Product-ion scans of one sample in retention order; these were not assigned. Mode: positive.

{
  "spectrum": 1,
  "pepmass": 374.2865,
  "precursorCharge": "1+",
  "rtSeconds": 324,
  "peaks": {"102.1031": 8.9,"118.9966": 17.5,"168.0235": 4.8,"214.0539": 33.3,"215.2171": 25.5,"221.2122": 6.5,"245.1836": 25.4,"254.1756": 24.9,"255.1896": 4.9,"270.2676": 20.6,"274.2302": 15.2,"282.1500": 13.4,"285.3475": 5.5,"287.2599": 32.3,"288.9900": 13.0,"292.2021": 100.0,"300.2818": 21.4,"311.3480": 20.9,"312.2550": 12.3,"313.2600": 96.5,"313.9682": 10.9,"333.1662": 31.9,"338.0837": 12.7,"339.3349": 28.0,"342.9971": 36.9,"357.3245": 3.2,"365.2793": 10.6}
}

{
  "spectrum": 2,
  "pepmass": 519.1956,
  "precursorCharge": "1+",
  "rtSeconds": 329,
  "peaks": {"92.0613": 0.6,"93.9626": 0.6,"94.0483": 0.6,"94.9238": 0.7,"114.8686": 0.7,"138.9184": 0.7,"175.1180": 0.7,"211.9288": 0.7,"283.0389": 3.3,"306.7886": 0.7,"365.1165": 5.0,"437.1164": 20.3,"438.1215": 5.3,"495.2930": 0.7,"519.1957": 100.0}
}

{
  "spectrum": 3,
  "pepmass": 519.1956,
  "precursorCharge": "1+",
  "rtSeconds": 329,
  "peaks": {"250.1828": 11.2,"262.3235": 23.2,"263.3073": 13.2,"270.2419": 11.7,"281.2088": 11.1,"287.0174": 8.4,"327.3590": 9.8,"345.1806": 6.8,"349.2223": 8.1,"354.1768": 6.9,"365.2002": 31.3,"369.2130": 7.6,"387.2686": 9.8,"397.1658": 8.9,"402.9903": 8.0,"436.2404": 11.1,"437.1917": 96.2,"438.2438": 22.9,"459.2454": 18.3,"461.3835": 23.8,"475.4396": 11.7,"477.9086": 14.4,"484.0725": 8.9,"487.8571": 11.0,"490.1273": 8.3,"500.5875": 100.0,"501.4468": 61.6,"502.3777": 57.4}
}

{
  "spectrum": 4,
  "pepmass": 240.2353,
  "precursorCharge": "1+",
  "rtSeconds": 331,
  "peaks": {"86.1082": 76.0,"89.1213": 2.1,"100.0866": 53.5,"101.0950": 8.1,"106.0929": 18.4,"113.1532": 12.5,"150.1229": 22.6,"158.1706": 13.3,"166.2068": 100.0,"179.1563": 7.5,"180.1808": 11.6,"181.1949": 25.9,"194.1513": 10.9,"204.1116": 7.7,"206.2635": 22.7,"208.2068": 7.4,"222.0894": 28.7}
}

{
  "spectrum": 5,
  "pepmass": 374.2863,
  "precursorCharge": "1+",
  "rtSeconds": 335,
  "peaks": {"89.9654": 15.7,"118.0915": 20.3,"121.0911": 10.8,"122.0487": 5.4,"124.1091": 5.5,"148.1237": 27.6,"200.1384": 55.4,"202.0034": 10.1,"212.0122": 15.1,"214.2295": 45.4,"220.2799": 12.5,"231.1261": 7.2,"243.1235": 4.4,"261.1302": 11.7,"290.9315": 22.0,"292.1165": 78.2,"299.9218": 19.9,"303.1393": 8.1,"311.2821": 8.3,"315.2256": 23.8,"316.3446": 15.9,"318.2476": 6.0,"325.2372": 5.0,"327.1463": 20.2,"333.0643": 86.7,"338.3568": 19.8,"357.2858": 100.0}
}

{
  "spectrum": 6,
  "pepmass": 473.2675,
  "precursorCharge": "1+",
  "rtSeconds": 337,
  "peaks": {"133.0936": 10.3,"145.0495": 7.2,"177.1201": 15.1,"216.0644": 12.5,"220.1435": 10.3,"240.9102": 100.0,"256.9171": 12.0,"283.2691": 9.1,"285.1145": 9.8,"332.4000": 9.1,"345.3091": 9.2,"353.2883": 29.8,"355.0824": 16.9,"363.4411": 9.4,"391.0845": 14.3,"399.3339": 10.4,"401.2950": 10.1,"406.2849": 11.3,"412.3622": 15.7,"413.6702": 11.4,"415.3153": 62.2,"417.4084": 9.9,"428.9309": 10.4,"438.3054": 17.1,"441.1688": 11.4,"454.2620": 9.9,"455.3392": 48.3,"456.4944": 38.2}
}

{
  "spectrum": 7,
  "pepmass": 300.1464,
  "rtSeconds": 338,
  "peaks": {"133.0656": 0.7,"175.8501": 0.7,"178.8723": 0.9,"221.8265": 0.7,"268.2658": 1.8,"287.1289": 0.9,"300.1463": 100.0}
}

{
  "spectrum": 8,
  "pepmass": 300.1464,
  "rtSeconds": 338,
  "peaks": {"99.0432": 7.9,"137.0665": 2.4,"165.1229": 2.1,"168.0462": 3.8,"170.0241": 4.3,"173.2250": 2.6,"184.2005": 6.3,"219.1551": 3.1,"226.1765": 6.9,"237.0013": 5.3,"238.1602": 45.7,"254.2928": 9.8,"256.1170": 2.4,"258.9330": 3.8,"264.1233": 2.7,"268.2986": 38.8,"269.9233": 2.4,"272.1413": 10.3,"282.2697": 100.0,"283.2755": 89.3}
}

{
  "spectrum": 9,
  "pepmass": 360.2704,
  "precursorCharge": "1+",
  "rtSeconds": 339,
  "peaks": {"91.0617": 31.2,"93.0466": 4.8,"117.1235": 23.3,"118.1547": 13.7,"130.1219": 22.7,"181.2019": 11.6,"225.2642": 3.9,"230.1692": 5.4,"237.0127": 7.2,"237.8275": 16.1,"270.7296": 20.0,"278.1693": 99.0,"279.2033": 62.0,"286.3540": 52.3,"297.3716": 30.2,"301.0290": 11.1,"303.1171": 20.0,"315.2553": 98.1,"319.0026": 30.9,"328.2346": 8.2,"332.3601": 5.0,"342.4098": 100.0,"343.2271": 52.3}
}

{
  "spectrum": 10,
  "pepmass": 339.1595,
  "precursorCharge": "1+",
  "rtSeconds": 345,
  "peaks": {"95.0860": 3.3,"142.9393": 79.5,"219.0004": 2.0,"274.9746": 1.7,"296.2395": 2.4,"339.1594": 100.0}
}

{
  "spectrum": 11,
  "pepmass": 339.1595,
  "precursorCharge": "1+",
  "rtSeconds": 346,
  "peaks": {"95.0831": 18.5,"107.1114": 12.8,"123.0607": 17.2,"127.1372": 5.3,"135.1538": 13.2,"142.9623": 85.1,"151.0462": 7.2,"157.0606": 5.6,"163.1035": 6.6,"191.1858": 4.9,"197.2502": 4.5,"207.2373": 68.5,"208.1776": 8.7,"232.2744": 11.5,"239.1195": 4.6,"240.2720": 10.0,"247.2156": 19.1,"265.3114": 74.3,"267.1524": 5.4,"275.3236": 11.1,"279.2410": 8.0,"283.2099": 5.5,"293.2242": 9.7,"296.2223": 27.6,"297.3375": 7.1,"303.2812": 26.2,"321.3188": 100.0,"322.3645": 33.8}
}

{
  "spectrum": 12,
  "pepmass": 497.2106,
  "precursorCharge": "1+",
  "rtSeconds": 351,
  "peaks": {"91.0604": 0.9,"102.1283": 12.9,"132.9309": 0.8,"142.0726": 0.7,"142.9390": 3.0,"162.8902": 0.8,"176.1714": 0.7,"184.0741": 1.2,"192.1327": 0.8,"240.9081": 3.7,"283.0370": 1.7,"339.1593": 20.2,"365.1160": 4.1,"399.1599": 0.8,"415.1314": 15.9,"416.1377": 3.1,"497.2104": 100.0}
}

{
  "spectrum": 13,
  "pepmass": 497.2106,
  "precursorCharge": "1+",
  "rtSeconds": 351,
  "peaks": {"168.0443": 3.0,"184.0576": 5.1,"201.1560": 2.6,"213.1895": 2.9,"240.9001": 38.7,"282.9923": 5.8,"293.9350": 2.9,"311.2145": 2.7,"312.2778": 2.3,"339.1517": 100.0,"340.2311": 3.0,"355.2370": 2.5,"365.1422": 7.9,"379.2609": 3.2,"393.2675": 2.3,"405.2883": 2.2,"410.3922": 2.8,"415.2905": 17.6,"423.2351": 3.5,"436.3020": 3.4,"437.2949": 3.1,"438.3594": 4.7,"439.3240": 5.5,"455.1892": 3.4,"467.7128": 3.6,"478.3622": 7.2,"479.3152": 17.8,"480.3153": 7.5}
}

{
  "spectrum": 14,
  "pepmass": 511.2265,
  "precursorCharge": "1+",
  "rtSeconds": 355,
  "peaks": {"102.1281": 0.9,"212.1439": 0.8,"240.9075": 1.4,"283.0373": 6.9,"284.0399": 0.8,"353.1743": 2.6,"365.1157": 32.6,"366.1186": 4.1,"367.1131": 0.8,"428.1348": 1.6,"429.1477": 7.9,"430.1492": 2.3,"503.4279": 0.7,"511.2256": 100.0}
}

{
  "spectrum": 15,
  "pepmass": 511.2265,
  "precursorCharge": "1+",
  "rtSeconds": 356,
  "peaks": {"240.9355": 17.4,"283.0189": 7.8,"345.2097": 2.8,"353.2178": 12.3,"365.1092": 100.0,"366.1887": 10.4,"367.3150": 4.0,"410.3582": 2.1,"427.0910": 2.4,"428.9884": 16.9,"453.2430": 7.7,"470.2586": 2.1,"493.3581": 4.5,"494.4141": 5.5}
}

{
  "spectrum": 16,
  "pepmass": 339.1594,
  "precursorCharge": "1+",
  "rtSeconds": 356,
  "peaks": {"95.0860": 3.4,"111.1176": 3.1,"112.0425": 3.1,"121.1017": 4.9,"139.9918": 4.0,"142.9393": 71.6,"178.1868": 3.0,"208.2455": 2.9,"256.9654": 6.5,"265.2535": 5.5,"327.3550": 3.9,"335.9922": 3.1,"339.1592": 100.0}
}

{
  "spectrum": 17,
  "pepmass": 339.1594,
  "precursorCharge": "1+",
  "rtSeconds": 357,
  "peaks": {"81.0909": 9.9,"111.1166": 4.2,"121.0627": 9.4,"135.0509": 8.1,"142.9350": 40.5,"167.1272": 4.2,"198.1284": 11.1,"209.1567": 14.3,"210.8044": 8.2,"213.2397": 2.0,"222.9909": 6.0,"247.2435": 40.2,"252.2200": 6.6,"254.3030": 4.7,"257.0161": 8.1,"259.2525": 12.0,"265.2447": 80.4,"269.1142": 10.6,"279.2823": 12.9,"281.1214": 16.7,"285.3195": 5.5,"296.2875": 30.2,"303.3590": 35.1,"304.2961": 25.0,"307.7469": 3.4,"321.3086": 100.0}
}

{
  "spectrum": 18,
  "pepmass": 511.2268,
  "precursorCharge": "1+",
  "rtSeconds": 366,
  "peaks": {"133.0867": 0.5,"240.9079": 0.7,"283.0374": 5.5,"353.1745": 1.4,"365.1161": 18.1,"366.1190": 1.3,"429.1479": 9.9,"430.1508": 1.1,"511.2266": 100.0}
}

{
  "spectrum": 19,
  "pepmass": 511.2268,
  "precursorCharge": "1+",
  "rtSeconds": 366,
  "peaks": {"133.0871": 5.9,"175.0806": 2.5,"177.1968": 4.7,"221.1803": 2.2,"240.8850": 6.4,"265.0656": 3.2,"273.1527": 6.6,"283.0765": 7.7,"295.1255": 2.8,"309.0388": 3.5,"353.1395": 16.6,"365.1299": 100.0,"366.1357": 10.3,"371.1977": 20.2,"423.3999": 6.1,"429.1072": 38.0,"430.1663": 6.3,"451.2402": 5.0,"453.3428": 7.0,"465.4765": 3.5,"467.2755": 9.3,"492.3250": 2.9,"493.3688": 5.0}
}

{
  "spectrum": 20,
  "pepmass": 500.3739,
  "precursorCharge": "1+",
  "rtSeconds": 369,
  "peaks": {"102.1281": 100.0,"129.8290": 7.5,"174.0438": 9.2,"179.9105": 7.7,"190.0845": 8.8,"206.1741": 8.1,"234.9062": 7.6,"238.1648": 8.5,"240.8528": 8.9,"313.2826": 7.7,"323.9756": 16.9,"340.8367": 9.5,"359.2607": 31.7,"368.3365": 8.9,"410.2404": 8.2}
}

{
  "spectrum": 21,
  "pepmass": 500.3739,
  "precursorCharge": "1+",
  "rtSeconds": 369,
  "peaks": {"267.2225": 2.0,"275.1888": 2.1,"355.4205": 3.3,"357.2974": 6.2,"358.1953": 5.0,"359.2843": 100.0,"362.4068": 2.3,"383.4140": 2.2,"399.2213": 3.1,"415.4379": 2.2,"418.4756": 2.1,"424.6750": 3.7,"430.9962": 2.2,"439.2969": 2.4,"442.4697": 4.8,"465.3388": 4.1,"481.8000": 2.2,"482.4560": 19.8,"483.4856": 9.5,"491.8548": 8.6}
}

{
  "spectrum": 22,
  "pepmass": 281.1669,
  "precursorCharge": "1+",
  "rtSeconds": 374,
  "peaks": {"148.9913": 12.4,"150.0315": 7.3,"151.0088": 16.6,"165.1255": 2.3,"185.2118": 2.0,"205.0147": 26.5,"205.9835": 40.6,"207.0163": 100.0,"221.1394": 2.1,"235.2900": 4.6,"245.2687": 7.4,"263.1987": 34.5,"264.3002": 3.3,"269.2992": 6.9}
}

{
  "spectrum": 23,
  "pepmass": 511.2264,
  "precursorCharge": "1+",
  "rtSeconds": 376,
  "peaks": {"240.9957": 15.5,"250.1408": 5.5,"264.2500": 2.1,"283.1190": 4.0,"287.3036": 2.9,"310.1374": 2.5,"353.2390": 35.7,"364.3017": 5.4,"365.1756": 62.3,"366.2643": 11.9,"395.3307": 2.8,"424.3763": 4.2,"428.3569": 4.6,"429.2419": 100.0,"430.2643": 15.5,"450.4117": 2.8,"451.2636": 7.3,"452.3103": 2.2,"453.3360": 7.7,"492.5995": 3.9,"493.4164": 11.9,"494.4464": 2.3}
}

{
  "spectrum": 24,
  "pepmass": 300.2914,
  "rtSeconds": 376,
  "peaks": {"104.0712": 1.0,"300.2914": 100.0}
}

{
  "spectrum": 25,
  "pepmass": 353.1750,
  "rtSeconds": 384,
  "peaks": {"125.1330": 3.9,"137.0995": 4.9,"142.9783": 100.0,"157.0436": 3.3,"161.0840": 3.4,"163.1038": 5.5,"165.1415": 3.5,"169.2101": 3.2,"173.1649": 4.4,"220.1685": 6.1,"222.2669": 3.3,"227.1895": 3.8,"235.1288": 11.7,"237.1704": 3.2,"244.1182": 4.4,"247.0548": 3.7,"261.2586": 4.6,"267.1331": 5.2,"279.3233": 10.6,"281.2232": 5.3,"292.2434": 4.7,"293.2855": 7.6,"295.2066": 4.7,"306.1387": 3.1,"307.3017": 3.8,"324.1694": 4.9,"335.3369": 22.2,"336.3431": 13.4}
}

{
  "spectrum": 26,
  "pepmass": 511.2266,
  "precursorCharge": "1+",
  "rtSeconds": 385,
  "peaks": {"102.1285": 2.5,"142.9397": 0.6,"240.9070": 0.7,"283.0371": 2.3,"353.1754": 3.7,"365.1163": 5.1,"366.1176": 0.5,"429.1483": 14.6,"430.1502": 2.0,"511.2271": 100.0}
}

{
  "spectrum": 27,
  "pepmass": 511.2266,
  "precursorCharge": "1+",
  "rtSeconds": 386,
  "peaks": {"199.1071": 3.8,"240.9151": 48.4,"281.8439": 2.9,"287.3398": 7.7,"337.2129": 3.4,"339.2003": 2.9,"351.3033": 3.0,"353.1600": 100.0,"354.1231": 3.0,"361.8913": 3.2,"365.1613": 51.9,"366.0973": 12.9,"369.2078": 17.0,"383.4185": 4.0,"393.2357": 4.2,"410.3021": 4.0,"422.3371": 3.7,"427.4649": 3.2,"429.0688": 95.2,"430.2322": 13.6,"450.4585": 4.3,"451.3041": 3.5,"452.3646": 5.4,"453.3474": 9.2,"468.3744": 5.7,"492.5895": 7.1,"493.4516": 10.6,"494.2047": 4.9}
}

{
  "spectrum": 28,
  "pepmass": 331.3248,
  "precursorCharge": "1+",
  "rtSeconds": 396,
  "peaks": {"268.2654": 10.9,"269.2684": 32.6,"270.2716": 100.0}
}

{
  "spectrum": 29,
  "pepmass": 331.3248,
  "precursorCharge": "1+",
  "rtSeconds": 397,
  "peaks": {"268.2787": 16.5,"269.2557": 100.0,"270.2462": 47.3}
}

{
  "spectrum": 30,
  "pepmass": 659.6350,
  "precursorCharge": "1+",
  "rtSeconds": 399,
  "peaks": {"321.1871": 12.0,"329.3510": 18.1,"359.2576": 14.3,"361.6801": 16.6,"362.4166": 17.8,"377.3070": 18.4,"395.9296": 13.0,"430.4432": 12.4,"459.2429": 29.1,"460.4745": 16.5,"482.4310": 14.6,"516.3491": 19.5,"517.4830": 14.4,"523.3723": 12.7,"533.4318": 14.6,"544.4922": 27.0,"561.0369": 31.9,"565.4376": 16.9,"574.2708": 12.1,"577.2549": 71.8,"591.7332": 17.0,"597.3555": 19.6,"600.6483": 13.7,"601.6378": 27.1,"623.4178": 15.7,"640.8947": 31.9,"641.5917": 60.0,"642.5085": 100.0}
}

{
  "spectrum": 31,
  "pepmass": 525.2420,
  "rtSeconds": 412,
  "peaks": {"163.9450": 10.1,"188.0635": 9.9,"293.0934": 5.8,"343.1693": 5.2,"365.2003": 30.0,"366.2002": 9.6,"367.2893": 5.7,"378.8582": 7.3,"384.0423": 5.0,"401.2068": 10.3,"411.3976": 5.1,"413.3049": 5.0,"443.1516": 50.4,"444.3176": 9.7,"452.8256": 19.9,"453.8316": 5.3,"464.4578": 5.9,"465.0849": 7.1,"466.4028": 5.6,"467.2592": 17.4,"478.3141": 5.8,"481.2452": 100.0,"482.2592": 69.3,"506.2761": 23.7,"507.4924": 18.7,"508.3098": 5.7,"515.5947": 8.5,"516.6011": 13.6}
}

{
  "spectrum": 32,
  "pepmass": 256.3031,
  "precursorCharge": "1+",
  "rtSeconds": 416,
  "peaks": {"74.0341": 7.9,"156.1962": 100.0,"198.1972": 15.1,"210.2438": 14.0,"239.1988": 15.5}
}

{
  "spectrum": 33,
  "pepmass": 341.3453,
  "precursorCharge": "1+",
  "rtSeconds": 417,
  "peaks": {"84.0617": 100.0,"85.0505": 48.7,"86.0722": 3.5,"95.1307": 2.7,"109.0963": 2.1,"114.0486": 24.9,"115.0855": 16.2,"116.1430": 3.2,"241.1073": 4.0,"267.2777": 16.4,"271.3219": 3.6,"291.3228": 3.5,"313.1531": 2.2,"322.3638": 17.5,"323.3532": 7.0}
}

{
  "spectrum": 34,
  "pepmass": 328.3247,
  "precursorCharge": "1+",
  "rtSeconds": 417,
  "peaks": {"91.0222": 6.8,"112.1081": 2.4,"117.1257": 100.0,"139.1582": 4.7,"177.0207": 9.2,"197.1962": 10.3,"207.1772": 5.3,"228.2331": 8.3,"244.1890": 3.8,"247.0372": 19.5,"252.0092": 14.2,"253.0706": 9.5,"268.2912": 79.5,"284.0669": 15.1,"286.3025": 44.1,"310.2791": 54.2}
}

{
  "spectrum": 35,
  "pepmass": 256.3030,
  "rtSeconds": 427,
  "peaks": {"74.0695": 24.4,"141.1493": 4.4,"143.1520": 100.0,"152.0840": 5.0,"153.0604": 2.5,"169.1991": 7.1,"172.1878": 8.6,"198.1764": 5.7,"210.1617": 9.7,"221.2603": 32.2,"239.2479": 7.5}
}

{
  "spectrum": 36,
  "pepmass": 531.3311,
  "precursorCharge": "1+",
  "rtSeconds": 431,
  "peaks": {"202.2301": 4.0,"239.1696": 5.3,"264.2381": 5.3,"291.2404": 6.9,"295.2114": 16.8,"296.1884": 4.6,"341.3376": 3.9,"359.3965": 7.6,"369.3017": 5.7,"390.3862": 12.0,"404.2944": 3.9,"405.3122": 8.9,"443.2495": 9.4,"444.4795": 12.4,"449.1289": 8.9,"450.1022": 6.5,"451.2668": 6.1,"455.2900": 4.2,"471.3957": 14.0,"472.4706": 18.5,"473.3146": 100.0,"485.4550": 16.0,"486.4398": 8.9,"496.3518": 3.9,"512.5689": 8.6,"513.4941": 22.5,"514.4656": 6.1,"522.2601": 10.3}
}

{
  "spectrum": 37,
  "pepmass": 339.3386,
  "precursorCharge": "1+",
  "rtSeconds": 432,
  "peaks": {"84.0619": 100.0,"114.1563": 19.8,"247.2839": 4.2,"265.1980": 7.3,"270.2728": 4.0,"297.3022": 3.1,"321.3677": 25.2,"322.3145": 4.7}
}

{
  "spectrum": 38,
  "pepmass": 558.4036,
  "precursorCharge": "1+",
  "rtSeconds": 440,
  "peaks": {"295.1389": 99.5,"372.2989": 3.0,"391.2827": 3.5,"417.7012": 2.3,"420.3893": 69.3,"455.8971": 4.1,"457.1124": 30.6,"471.3435": 2.5,"494.4207": 2.1,"497.4415": 2.2,"499.4489": 5.1,"500.3006": 2.1,"539.7266": 2.4,"540.6241": 16.4,"541.4978": 100.0}
}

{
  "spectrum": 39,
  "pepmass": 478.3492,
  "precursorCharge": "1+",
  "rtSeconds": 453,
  "peaks": {"133.1177": 10.0,"208.2077": 13.0,"251.7252": 7.5,"302.2885": 7.6,"309.3367": 9.8,"337.2961": 59.0,"342.2804": 9.6,"363.0255": 8.4,"364.0596": 9.1,"378.3483": 10.5,"379.3645": 9.8,"391.2701": 13.4,"396.2455": 50.7,"397.3515": 16.7,"404.2930": 10.4,"410.4555": 6.4,"418.2354": 19.7,"419.1892": 57.4,"420.2969": 14.7,"420.9872": 11.8,"429.9716": 10.4,"431.1970": 6.5,"432.4255": 12.5,"442.3524": 10.3,"443.3036": 12.4,"459.8844": 43.1,"460.5002": 100.0,"461.4872": 20.8}
}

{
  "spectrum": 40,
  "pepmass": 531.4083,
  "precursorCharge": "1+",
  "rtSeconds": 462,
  "peaks": {"104.1074": 4.6,"184.0744": 100.0,"185.0781": 39.2,"186.0789": 30.8}
}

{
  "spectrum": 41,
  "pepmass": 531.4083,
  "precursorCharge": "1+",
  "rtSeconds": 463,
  "peaks": {"184.0583": 100.0,"185.0709": 37.5,"186.0813": 28.7,"472.3334": 4.8,"511.5439": 3.7,"512.4666": 42.7,"513.4662": 76.5}
}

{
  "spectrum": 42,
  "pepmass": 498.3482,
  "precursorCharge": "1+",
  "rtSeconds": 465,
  "peaks": {"104.1004": 8.5,"105.1100": 3.1,"184.0824": 26.4,"185.0884": 11.7,"186.0860": 6.3,"478.4044": 4.5,"479.4309": 31.4,"480.4234": 100.0}
}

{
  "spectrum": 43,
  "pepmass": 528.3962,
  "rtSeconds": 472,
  "peaks": {"104.1075": 43.7,"184.0743": 100.0,"346.3378": 2.0,"511.3911": 20.6}
}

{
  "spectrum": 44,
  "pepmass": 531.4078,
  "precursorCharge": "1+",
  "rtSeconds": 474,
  "peaks": {"104.1076": 44.4,"105.1108": 12.0,"184.0744": 100.0,"185.0780": 30.0,"186.0787": 9.0,"347.3386": 2.1,"512.3950": 10.9,"513.3977": 4.0,"531.4016": 11.0}
}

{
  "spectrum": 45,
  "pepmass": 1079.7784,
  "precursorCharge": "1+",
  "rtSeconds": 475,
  "peaks": {"104.1076": 64.8,"146.9826": 3.0,"492.3105": 100.0,"551.3844": 44.2}
}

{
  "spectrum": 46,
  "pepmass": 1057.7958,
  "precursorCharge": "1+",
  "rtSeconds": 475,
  "peaks": {"104.1076": 53.8,"184.0744": 73.0,"258.1116": 2.4,"511.3918": 14.3,"529.4024": 100.0}
}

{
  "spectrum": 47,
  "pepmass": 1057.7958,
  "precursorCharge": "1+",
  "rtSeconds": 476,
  "peaks": {"511.4636": 19.0,"528.6974": 7.5,"529.6859": 100.0,"543.3748": 8.1,"631.6630": 2.1,"632.5163": 25.6}
}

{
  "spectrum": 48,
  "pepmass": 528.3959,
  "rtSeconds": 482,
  "peaks": {"184.0450": 36.5,"509.4316": 4.6,"510.4119": 100.0,"511.4195": 27.9}
}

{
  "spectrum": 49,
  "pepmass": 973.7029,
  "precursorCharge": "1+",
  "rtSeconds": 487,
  "peaks": {"346.3440": 10.1,"469.3344": 15.0,"486.5345": 5.5,"487.3489": 100.0,"912.6699": 7.0}
}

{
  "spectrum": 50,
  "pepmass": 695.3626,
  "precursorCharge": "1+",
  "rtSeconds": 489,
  "peaks": {"184.0719": 84.2,"213.0373": 15.3,"250.1572": 13.6,"268.1825": 23.8,"325.2986": 13.1,"362.9054": 13.7,"403.0755": 12.8,"404.4447": 13.2,"461.2820": 18.1,"470.3697": 14.4,"473.1595": 16.7,"507.3951": 52.0,"531.2814": 80.6,"537.2380": 20.5,"551.4799": 36.2,"575.5711": 16.8,"579.4286": 14.1,"602.2671": 19.0,"613.3733": 100.0,"632.2205": 15.7,"635.2226": 35.4,"637.5273": 33.0,"639.3994": 20.6,"659.5654": 19.3,"663.5212": 19.8,"676.7837": 15.7,"677.6031": 67.7,"678.5459": 32.1}
}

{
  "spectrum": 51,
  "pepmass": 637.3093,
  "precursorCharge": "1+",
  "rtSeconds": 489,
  "peaks": {"184.0743": 2.5,"259.1711": 2.6,"337.0256": 6.0,"393.0881": 14.9,"469.1208": 3.0,"525.1829": 31.9,"581.2460": 100.0,"637.3082": 14.6}
}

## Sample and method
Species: Homo sapiens
Instrument: LTQ Orbitrap Velos
Preparation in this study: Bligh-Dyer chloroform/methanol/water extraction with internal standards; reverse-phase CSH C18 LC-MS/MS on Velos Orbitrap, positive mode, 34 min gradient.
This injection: strain: HEK293T; material: cells; time: 48 h; treatment: viral protein NSP2 plasmid
Dataset: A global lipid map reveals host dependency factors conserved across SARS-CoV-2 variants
